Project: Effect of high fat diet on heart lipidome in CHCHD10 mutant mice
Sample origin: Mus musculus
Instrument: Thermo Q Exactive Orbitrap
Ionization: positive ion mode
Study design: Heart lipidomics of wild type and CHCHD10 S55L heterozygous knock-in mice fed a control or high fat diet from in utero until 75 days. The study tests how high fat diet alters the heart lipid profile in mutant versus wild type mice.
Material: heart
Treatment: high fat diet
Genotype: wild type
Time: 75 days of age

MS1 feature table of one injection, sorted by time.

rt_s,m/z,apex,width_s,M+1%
401,724.4095,3.7e6,7,42
401,681.3424,2.1e6,6,-
401,710.3938,1.1e6,7,45
401,695.3581,9.7e5,7,-
401,668.4938,6.3e5,8,39
401,658.5097,5.3e5,11,41
401,792.4103,4.1e5,8,44
402,659.2865,3.9e6,7,37
402,675.2607,3.8e6,7,38
402,526.3136,2.7e6,8,26
402,697.3610,2.7e6,7,41
402,352.3207,2.5e6,8,23
402,696.3808,1.1e6,7,-
402,700.3131,8.7e5,9,49
402,548.2951,5.3e5,8,24
402,335.2941,4.6e5,9,24
403,374.3026,6.5e5,7,20
403,782.5635,5.6e5,11,48
403,554.4260,4.4e5,8,30
404,358.3676,3.3e6,8,22
406,509.3022,2.1e6,8,29
406,487.3209,1.2e6,8,27
406,425.2660,1.1e6,11,29
406,441.2400,9.8e5,15,29
406,504.3421,8.9e5,10,29
406,357.2568,8.9e5,8,25
406,528.3419,7.3e5,10,28
406,525.2761,6.8e5,8,22
406,420.3106,4.1e5,8,36
406,469.3095,3.5e5,8,28
407,532.3372,1.2e6,11,30
407,624.4680,5.0e5,10,35
407,614.4830,4.8e5,38,37
408,324.2896,7.6e5,8,21
408,380.3369,3.9e5,10,-
408,363.3102,3.8e5,7,19
409,559.3775,5.9e5,10,37
409,597.3338,3.8e5,10,35
411,581.3594,1.2e6,10,40
411,738.5361,7.4e5,8,41
413,580.4420,3.1e5,8,33
414,460.2798,5.6e6,10,23
414,482.2620,1.7e6,10,23
414,875.5887,1.0e6,6,47
414,536.3712,9.8e5,10,33
414,476.2543,7.3e5,8,22
414,897.5705,6.5e5,6,48
414,530.3588,6.3e5,7,30
414,570.4574,5.6e5,13,-
414,430.3900,3.2e5,7,29
415,513.3189,1.2e6,8,23
415,495.3085,1.0e6,8,28
415,535.3005,9.7e5,7,28
415,650.4393,9.7e5,8,38
415,341.3050,9.2e5,8,21
415,694.5104,7.1e5,8,42
415,477.2976,4.6e5,7,29
415,919.5526,3.5e5,7,48
415,498.2360,3.5e5,10,24
417,806.5702,3.4e5,5,-
417,810.6011,3.3e5,12,57
418,336.3108,3.2e5,8,-
419,370.3681,6.2e5,10,27
420,478.3893,1.4e6,12,34
421,535.3180,1.8e6,8,30
421,513.3360,1.1e6,8,32
421,383.2726,7.0e5,10,26
421,551.2921,4.9e5,8,28
421,440.3733,4.1e5,8,30
423,468.3084,1.1e6,8,27
423,650.4836,8.2e5,8,39
423,526.4308,6.1e5,72,33
424,486.2955,3.5e6,10,26
424,502.2693,3.6e5,8,23
424,927.6196,3.3e5,6,50
424,494.3608,3.2e5,10,-
424,607.3751,3.0e5,8,36
425,508.2777,1.3e6,10,26
425,420.3317,5.3e5,80,-
430,546.3534,1.8e6,10,30
430,482.4052,6.2e5,53,26
430,606.4577,5.2e5,9,36
430,562.3277,3.3e5,9,37
430,585.3337,3.2e5,9,37
432,561.3338,5.4e5,9,-
432,539.3518,3.2e5,10,35
435,270.3156,7.1e5,9,18
436,550.3873,2.0e6,9,32
437,494.3612,5.5e5,9,29
438,916.6574,7.7e5,10,50
438,565.3675,3.2e5,9,33
438,562.4321,3.1e5,10,40
440,480.4050,3.7e6,11,32
440,326.3781,5.1e5,10,26
440,587.3493,4.3e5,7,36
440,438.3786,4.1e5,72,-
440,377.2663,4.1e5,9,21
443,498.4151,5.9e6,8,33
445,872.6293,2.3e6,9,50
445,554.1760,1.0e6,8,-
445,608.3922,7.4e5,18,32
445,371.1007,7.1e5,6,29
446,622.4079,9.2e5,14,-
446,556.1742,4.0e5,5,-
446,624.2934,3.8e5,6,-
447,524.2946,1.3e6,9,-
447,687.2784,5.7e5,14,-
448,506.3598,3.4e6,9,47
448,543.3420,2.1e6,10,55
448,1058.7212,1.7e6,6,127
448,1154.6919,1.4e6,10,-
448,1074.1912,1.2e6,6,-
448,608.3243,1.1e6,14,21
448,551.3298,9.5e5,10,-
448,561.8168,8.3e5,10,-
448,1005.6853,7.4e5,5,-
448,615.3436,7.3e5,15,-
448,850.5211,6.2e5,7,139
448,1019.7024,5.5e5,7,-
449,1085.6887,5.6e6,7,62
449,1070.2168,5.0e6,7,-
449,808.0329,3.6e6,9,95
449,1074.6930,2.9e6,6,33
449,482.3242,2.6e6,9,30
449,1075.1939,1.8e6,6,50
449,805.5271,1.3e6,7,-
449,1112.2029,1.2e6,8,109
449,552.3290,9.7e5,8,44
449,812.5097,9.6e5,8,104
449,758.5608,9.5e5,8,-
449,1066.7063,9.0e5,7,105
449,341.3043,8.9e5,7,-
449,549.3602,7.7e5,13,-
449,805.0254,7.2e5,8,-
449,623.4112,6.0e5,14,-
450,828.6029,5.8e6,9,48
450,1100.6447,1.4e6,8,51
450,550.8273,8.4e5,8,-
450,524.0529,7.3e5,9,-
450,1027.6672,6.0e5,7,-
450,780.5570,5.9e5,14,-
450,554.3363,5.7e5,9,-
450,626.2962,5.6e5,13,-
450,1109.1917,5.2e5,5,-
450,524.6793,5.0e5,7,-
450,669.3879,4.7e5,9,-
450,1168.6935,3.9e5,9,-
452,824.0008,1.1e6,9,-
452,1073.7488,9.3e5,6,70
452,1155.6959,8.2e5,10,-
452,814.0113,6.8e5,6,69
452,1127.6743,5.3e5,7,-
452,655.4370,4.7e5,8,-
452,847.5140,4.3e5,9,114
452,487.2782,3.6e5,14,-
453,374.3622,9.3e5,13,-
453,679.4762,8.5e5,14,-
453,646.2788,3.7e5,7,-
453,530.4008,3.1e5,7,-
454,614.3409,1.8e6,15,-
454,572.3677,8.9e5,7,36
454,637.3400,6.7e5,12,-
454,623.2854,5.3e5,6,-
454,810.0790,3.6e5,15,-
454,695.4062,3.4e5,8,-
454,568.3360,3.4e5,6,-
454,438.2971,3.2e5,18,-
455,631.3293,2.0e6,10,39
455,623.3488,1.8e6,9,28
455,666.3096,7.3e5,17,40
455,582.4217,4.0e5,6,-
455,1194.7073,3.7e5,5,-
455,733.4371,3.3e5,5,-
455,625.3114,3.2e5,5,-
456,649.3640,4.7e6,9,36
456,645.3315,5.3e5,6,-
456,604.3088,3.8e5,16,-
456,588.3425,3.2e5,5,-
456,682.3283,3.1e5,8,-
457,671.3456,1.3e6,11,35
457,714.5354,1.2e6,9,36
459,452.3130,7.1e5,9,28
460,300.2895,8.5e5,9,18
464,1049.6503,4.1e5,7,48
464,594.2748,3.1e5,16,-
464,636.4233,3.1e5,8,44
466,1027.6686,2.3e6,9,56
466,314.3413,1.9e6,12,24
466,670.5098,1.4e6,9,44
466,810.5999,7.0e5,6,53
466,806.5678,6.6e5,6,53
466,510.3550,6.5e5,9,42
466,650.4386,5.7e5,9,32
466,782.5675,5.4e5,5,-
466,760.5833,4.7e5,6,51
466,900.8000,4.6e5,5,50
466,595.2939,4.4e5,8,-
466,834.5995,4.4e5,7,-
466,581.2408,4.1e5,9,24
466,902.8147,4.0e5,9,74
